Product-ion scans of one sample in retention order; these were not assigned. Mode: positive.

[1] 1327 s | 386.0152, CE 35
strong (>30%): 350.043 352.989 354.945 367.967 370.993
medium (5-30%): 337.946 339.003 367.342 370.006
weak (<5%): 355.834 356.806 372.205 372.915

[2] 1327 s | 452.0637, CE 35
strong (>30%): 433.272 434.286
medium (5-30%): 237.274 276.213 289.165 296.259 312.263 315.286 355.189 356.853 362.220 371.828 396.094 397.093 398.058 403.197 406.059 407.134 408.181 411.063 415.330 416.193 424.833 436.276 437.002 438.103
weak (<5%): 330.123 393.128

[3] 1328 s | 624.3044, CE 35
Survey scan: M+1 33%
strong (>30%): 330.167
medium (5-30%): 259.170 312.234 440.181
weak (<5%): 231.055 282.161 294.104 295.217 300.198 321.095 411.359 606.223 607.370

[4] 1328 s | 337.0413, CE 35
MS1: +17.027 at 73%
strong (>30%): 197.052 215.166 301.099 318.955
medium (5-30%): 117.034 122.966 153.136 155.032 182.946 201.006 212.950 227.046 262.946 277.002 283.036 320.997
weak (<5%): 143.048 151.063 169.042 173.031 231.030 235.002 237.089 253.004 257.141 272.976 291.109 321.966

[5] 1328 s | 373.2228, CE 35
strong (>30%): 175.220 211.170
medium (5-30%): 119.146 133.133 193.114 327.250 355.049 357.075 364.238
weak (<5%): 117.017 177.154 197.012 205.068 209.131 232.167 240.925 259.055 270.811 288.957 295.077 295.808 313.121 329.349 337.137 339.356 353.316 356.069 365.226

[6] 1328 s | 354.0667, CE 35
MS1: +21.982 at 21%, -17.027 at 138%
strong (>30%): 337.981
medium (5-30%): 266.290 294.104 337.072 338.945
weak (<5%): 267.003 271.883 278.910 297.304 298.094 309.965 310.929 312.106 322.024 323.233 324.865 325.751 332.775 336.138 339.934 341.092 344.252 345.365 346.420

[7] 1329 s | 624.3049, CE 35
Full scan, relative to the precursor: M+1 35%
strong (>30%): 330.203
medium (5-30%): 259.075 312.126 440.236
weak (<5%): 231.064 282.194 294.145 295.232 300.239 321.238 439.532 606.233

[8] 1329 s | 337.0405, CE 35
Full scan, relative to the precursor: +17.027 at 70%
strong (>30%): 197.019 215.116 301.015 318.971
medium (5-30%): 117.070 123.018 153.122 155.105 183.079 201.016 213.011 227.108 263.007 277.094 283.059 320.943
weak (<5%): 143.071 151.076 169.156 177.066 231.065 235.139 237.124 253.045 257.104 273.054 291.029 321.996

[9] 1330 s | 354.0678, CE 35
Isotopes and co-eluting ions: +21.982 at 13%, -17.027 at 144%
strong (>30%): 337.933 339.043
medium (5-30%): 267.041 294.004 326.034
weak (<5%): 235.888 239.065 240.981 266.133 270.083 273.121 279.093 294.851 298.051 309.068 310.104 311.344 312.376 323.130 325.220 333.047 335.115 336.087 340.018 345.420 348.733

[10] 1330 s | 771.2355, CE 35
strong (>30%): 301.156 429.401 463.186 505.094 590.526 608.902 625.152 689.581 721.168 739.701 746.449 753.443 754.407 759.020
medium (5-30%): 387.172 441.035 448.351 585.306 609.580 617.220 655.471 682.385 707.963 727.499 728.246 738.094 749.492 752.333

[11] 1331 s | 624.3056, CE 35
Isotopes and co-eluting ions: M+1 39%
strong (>30%): 330.130
medium (5-30%): 259.248 312.152 440.193 606.190
weak (<5%): 225.260 231.210 240.241 266.172 282.149 294.119 295.160 300.190 321.138 607.256

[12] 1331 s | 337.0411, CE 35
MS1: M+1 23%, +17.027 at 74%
strong (>30%): 197.068 215.024 300.997 319.091
medium (5-30%): 117.062 123.020 155.018 183.062 201.120 213.074 227.044 263.073 277.081 320.928
weak (<5%): 105.046 143.133 153.113 169.024 177.035 231.017 235.193 236.997 253.154 255.070 272.948 283.007 290.884 322.035

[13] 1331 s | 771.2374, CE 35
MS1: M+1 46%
strong (>30%): 441.308 463.104 484.805 609.209 624.748 727.235 753.012
medium (5-30%): 260.925 429.259 457.301 480.270 496.567 514.275 547.098 559.179 576.465 611.591 630.493 631.326 650.314 665.906 697.949 708.069 721.692 725.323 731.043 735.269 754.465

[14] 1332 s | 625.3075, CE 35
strong (>30%): 330.138
medium (5-30%): 259.068 312.116 331.260 413.253 440.140 607.263
weak (<5%): 225.209 230.998 260.116 282.142 294.173 295.196 300.127 313.182 321.197 381.273 395.195 441.238 606.254

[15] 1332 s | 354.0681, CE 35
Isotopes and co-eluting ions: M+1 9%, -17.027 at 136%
strong (>30%): 267.054 293.928 338.061 339.026
medium (5-30%): 298.114 326.193 336.671 345.266
weak (<5%): 110.116 147.081 225.245 237.224 269.186 279.079 281.100 291.079 305.169 307.726 309.767 316.912 321.252 322.131 323.090 323.908 325.095 326.951 335.070 339.954

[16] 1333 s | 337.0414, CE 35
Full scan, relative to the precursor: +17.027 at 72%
strong (>30%): 197.035 214.798 301.002 318.948
medium (5-30%): 116.992 122.948 183.058 212.939 226.991 263.036 276.987 283.108 320.895 322.070
weak (<5%): 111.039 151.051 153.058 155.075 169.132 201.035 208.070 213.821 235.085 237.006 253.041 273.092 285.178 291.042

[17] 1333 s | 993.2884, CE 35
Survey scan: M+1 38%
strong (>30%): 287.069 382.845 501.228 664.148 736.160 741.553 754.754 777.226 795.158 830.719 881.161 887.572 922.306 961.376
medium (5-30%): 329.090 413.278 434.062 438.298 539.234 540.071 650.945 674.108 710.995 713.286 753.345 825.113 832.389 872.453

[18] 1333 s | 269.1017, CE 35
strong (>30%): 181.094
medium (5-30%): 209.012 241.068
weak (<5%): 237.043

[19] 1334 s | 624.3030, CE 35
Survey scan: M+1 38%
strong (>30%): 330.120
medium (5-30%): 259.104 312.161 440.105 606.189
weak (<5%): 231.177 282.214 294.286 295.189 300.195 321.273 381.200 411.238 412.252 413.207 605.170 607.343

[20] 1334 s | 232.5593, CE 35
strong (>30%): 191.011 191.957 205.059 214.092 215.175 223.138
medium (5-30%): 142.033 150.945 170.069 172.056 173.122 174.017 177.158 186.009 187.143 188.079 189.027 190.195 194.969 196.191 201.835 202.763 204.074 209.983 212.231 216.135 217.117 217.955

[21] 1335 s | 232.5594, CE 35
strong (>30%): 191.072 191.936 214.080
medium (5-30%): 172.147 173.139 176.076 186.096 187.042 188.031 189.016 190.043 195.069 200.121 203.890 205.017 209.845 212.167 215.164 216.127 223.214 224.261
weak (<5%): 145.019 148.088 170.038 175.157 177.118 183.929 198.869

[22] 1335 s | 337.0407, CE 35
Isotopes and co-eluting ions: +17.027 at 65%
strong (>30%): 197.031 214.799 318.934 320.964
medium (5-30%): 117.064 123.057 183.040 262.966 301.070 322.001
weak (<5%): 153.163 200.992 208.033 212.806 226.991 230.947 237.128 248.313 272.945 277.087 283.112 287.180 290.965 293.079 295.190 322.986 327.362 328.170

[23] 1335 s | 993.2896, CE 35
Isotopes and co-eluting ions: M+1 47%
strong (>30%): 448.971 793.414 830.913 836.821 845.031 911.116 974.674 976.985
medium (5-30%): 286.993 364.971 382.851 447.414 490.976 505.911 519.055 544.308 562.758 584.663 637.228 641.612 662.028 686.213 773.966 828.451 871.467 906.620 964.289 975.287

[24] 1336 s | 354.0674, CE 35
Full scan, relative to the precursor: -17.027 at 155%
strong (>30%): 267.029 294.065 337.905
medium (5-30%): 298.058 309.925 311.043 325.912 338.975
weak (<5%): 190.919 237.142 238.285 239.112 250.179 252.161 281.050 307.103 312.014 322.193 324.134 324.994 331.285 335.336 336.219 340.098 343.864 344.958

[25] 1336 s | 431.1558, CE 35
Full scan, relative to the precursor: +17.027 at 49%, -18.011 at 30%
strong (>30%): 341.026 342.998 371.054 395.160 412.405 413.038 415.086 415.978
medium (5-30%): 255.303 265.154 268.724 292.993 303.081 304.229 310.187 312.214 350.346 352.899 357.193 358.369 359.126 360.317 389.311 393.162 399.148 416.728 422.054 422.922

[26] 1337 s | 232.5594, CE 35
strong (>30%): 191.025 191.914 214.079
medium (5-30%): 177.140 187.189 188.958 200.032 204.196 205.104 209.768 215.194 218.185 223.197
weak (<5%): 134.139 138.151 150.991 154.151 157.982 160.138 165.912 174.158 184.984 186.068 188.060 190.089 201.168 203.167 219.743

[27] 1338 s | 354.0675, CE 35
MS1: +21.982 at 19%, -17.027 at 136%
strong (>30%): 267.017 293.995 298.062 338.072 338.983
medium (5-30%): 310.176 326.022 326.946 335.929 337.289
weak (<5%): 233.959 239.116 274.041 278.911 280.887 295.089 307.357 311.052 312.144 321.830 324.057 325.092 331.147 340.042 344.219

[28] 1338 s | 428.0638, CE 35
strong (>30%): 412.103 413.020
medium (5-30%): 251.223 265.023 266.070 287.216 305.979 311.137 312.365 315.677 325.110 326.285 337.164 360.267 368.353 383.939 387.029 397.162 400.051 400.861 403.737 405.219 409.210 410.076 411.119 414.124 418.796 420.188

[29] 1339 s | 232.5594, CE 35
strong (>30%): 191.149 191.994 214.042
medium (5-30%): 149.041 173.136 185.960 187.189 188.096 189.032 200.137 201.228 204.077 205.048 209.838 215.079 217.062 218.074 220.998 222.831
weak (<5%): 126.873 127.983 131.953 140.945 166.150 170.081 172.004 176.035 216.122

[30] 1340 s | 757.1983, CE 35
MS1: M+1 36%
strong (>30%): 287.229 308.960 449.157 595.030 738.500 739.338
medium (5-30%): 291.180 329.273 341.061 432.476 445.002 452.752 508.617 527.275 534.191 547.139 569.307 577.218 579.023 588.149 594.230 615.365 654.145 670.034 698.224 717.606 720.829 732.431

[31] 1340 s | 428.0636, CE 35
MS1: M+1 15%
strong (>30%): 251.113 411.935 413.080
medium (5-30%): 185.168 196.046 219.181 247.310 252.133 256.264 264.070 265.148 279.317 283.068 284.075 298.954 329.375 339.236 358.670 360.288 364.179 396.102 397.085 402.741 405.146 409.278 409.904 410.506 414.070

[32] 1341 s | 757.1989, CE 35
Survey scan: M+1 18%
strong (>30%): 287.240 308.919 448.948 595.358
medium (5-30%): 329.224 346.165 455.901 471.184 498.652 518.168 546.814 553.818 594.700 623.144 632.141 653.472 675.996 713.589 719.928 721.062 732.792 733.476 734.473 738.624 739.340 740.692
weak (<5%): 290.978 592.347

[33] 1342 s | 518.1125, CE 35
strong (>30%): 219.207 388.902 453.993
medium (5-30%): 217.245 235.222 324.943 348.180 380.118 397.087 443.023
weak (<5%): 251.178 259.171 284.171 285.065 333.293 355.958 500.107

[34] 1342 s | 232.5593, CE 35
strong (>30%): 191.006 191.999 214.206
medium (5-30%): 168.098 186.172 187.080 188.074 189.050 194.902 195.928 202.140 204.071 204.986 209.142 209.865 211.836 215.133 216.063 217.111 217.907 223.092
weak (<5%): 161.121 170.160 173.062 175.159 176.042 176.879 200.103

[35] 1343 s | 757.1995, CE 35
strong (>30%): 287.088 309.080 350.683 449.213 595.250 622.780 653.326 684.535 721.382 738.530 739.345
medium (5-30%): 292.183 436.343 462.458 502.072 558.286 566.773 577.349 594.319 600.157 648.796 667.135 668.571 670.190 707.406 722.159 732.861 741.849

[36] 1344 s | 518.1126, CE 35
strong (>30%): 219.160 235.179 388.889 454.040
medium (5-30%): 217.271 251.146 324.972 348.082 380.138 396.991
weak (<5%): 202.128 259.195 284.049 285.018 307.942 333.153 356.147 379.271 442.992 499.576 500.193 502.864

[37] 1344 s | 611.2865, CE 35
strong (>30%): 397.262 398.268 448.271 449.243 578.257
medium (5-30%): 195.080 196.093 236.152 365.349 366.261 369.201 399.254 436.261 437.196 450.285 579.276 593.327
weak (<5%): 174.213 224.240 237.216 337.186 367.211 368.237 414.240 435.203 438.272 561.341 592.157

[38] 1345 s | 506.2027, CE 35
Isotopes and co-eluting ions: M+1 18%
strong (>30%): 177.082 344.144
medium (5-30%): 145.109 339.044
weak (<5%): 257.187 258.168 321.096 417.133 488.167

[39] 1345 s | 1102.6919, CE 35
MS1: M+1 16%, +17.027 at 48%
strong (>30%): 665.286 666.310 1084.585
medium (5-30%): 339.221 391.422 485.219 486.199 487.126 599.393 607.292 608.434 632.389 647.262 648.301 891.539 892.464 893.434 971.659 988.628 989.582 1043.401 1044.489 1083.531
weak (<5%): 834.378 835.227 874.640 875.595 970.844

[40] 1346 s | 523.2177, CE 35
strong (>30%): 356.954 479.147 505.141
medium (5-30%): 207.173 211.145 237.130 308.026 342.131 360.308 361.210 369.113 389.083 391.178 393.125 440.150 442.020 457.503 461.893 476.563 477.300 481.941 487.012 490.065 491.300 493.056 504.270 506.318 507.225

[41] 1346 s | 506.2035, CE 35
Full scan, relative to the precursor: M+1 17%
strong (>30%): 177.013 344.153
medium (5-30%): 321.065 339.186
weak (<5%): 145.050 257.245 258.212 488.072

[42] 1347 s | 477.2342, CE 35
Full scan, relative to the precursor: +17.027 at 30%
strong (>30%): 211.196 229.037 356.162 458.929
medium (5-30%): 193.058 387.269 399.064 414.109 422.946 431.140 440.428 441.091 467.656
weak (<5%): 175.092 183.172 191.006 231.075 264.760 303.151 370.720 379.071 396.132 432.296 433.292 443.995 457.203 460.114 463.088

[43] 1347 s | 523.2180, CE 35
strong (>30%): 356.956 360.362 361.152 423.451 433.127 460.164 471.445 477.038 479.070 481.974 489.690 495.127 504.434 505.250
medium (5-30%): 282.151 285.111 299.750 343.260 359.153 379.903 390.387 441.461 484.245 486.980 491.319 500.190 506.166 506.893

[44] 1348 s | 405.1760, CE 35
strong (>30%): 243.108
medium (5-30%): 225.165

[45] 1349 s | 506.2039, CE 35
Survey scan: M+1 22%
strong (>30%): 177.012 344.110
medium (5-30%): 321.098 339.130 460.121
weak (<5%): 145.003 378.019 416.175 417.088 418.241 462.204 474.111 488.119 489.233

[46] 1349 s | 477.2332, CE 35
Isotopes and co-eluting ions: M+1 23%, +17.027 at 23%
strong (>30%): 229.166 356.092 459.024
medium (5-30%): 191.147 211.231 422.876 431.089 440.935 458.125 461.257
weak (<5%): 175.185 193.079 218.031 315.329 357.051 389.047 395.785 396.788 419.024 433.186 436.113 438.321 443.922 447.110 449.311 459.980 462.464 464.855

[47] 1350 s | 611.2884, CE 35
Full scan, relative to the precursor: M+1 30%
strong (>30%): 397.213 398.197 448.157 449.172
medium (5-30%): 195.134 196.097 236.092 365.393 366.210 368.138 369.151 399.193 436.299 437.174 450.169 578.283 579.373 593.202
weak (<5%): 175.141 224.129 237.146 337.167 367.176 414.289 435.312 438.289 577.522 592.240

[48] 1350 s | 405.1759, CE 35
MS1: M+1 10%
strong (>30%): 243.080
weak (<5%): 225.256

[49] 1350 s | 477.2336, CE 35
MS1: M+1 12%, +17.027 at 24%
strong (>30%): 229.201 356.124 459.056
medium (5-30%): 211.123 440.957 452.854 457.088
weak (<5%): 165.167 191.104 193.158 218.047 305.129 315.170 363.233 391.389 397.371 399.889 413.041 416.693 422.882 429.406 431.148 435.951 445.283 454.769 460.332 461.242 467.979

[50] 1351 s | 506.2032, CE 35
strong (>30%): 177.102 344.177
medium (5-30%): 339.007 417.326 460.188 474.137 488.072
weak (<5%): 145.116 258.256 292.931 297.773 308.098 321.310 324.886 401.387 402.170 414.351 415.210 416.331 418.210 440.474 446.250 459.224 462.279 470.143 472.852 489.340 490.217

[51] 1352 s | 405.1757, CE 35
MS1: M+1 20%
strong (>30%): 243.099
weak (<5%): 225.192 373.015

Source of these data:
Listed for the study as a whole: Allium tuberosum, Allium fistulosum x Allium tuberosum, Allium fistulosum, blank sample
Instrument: LTQ-FT (Thermo Fisher Scientific)
Sample: organism: Allium fistulosum x Allium tuberosum; tissue: leaf; cultivar: Nakamidori
Title: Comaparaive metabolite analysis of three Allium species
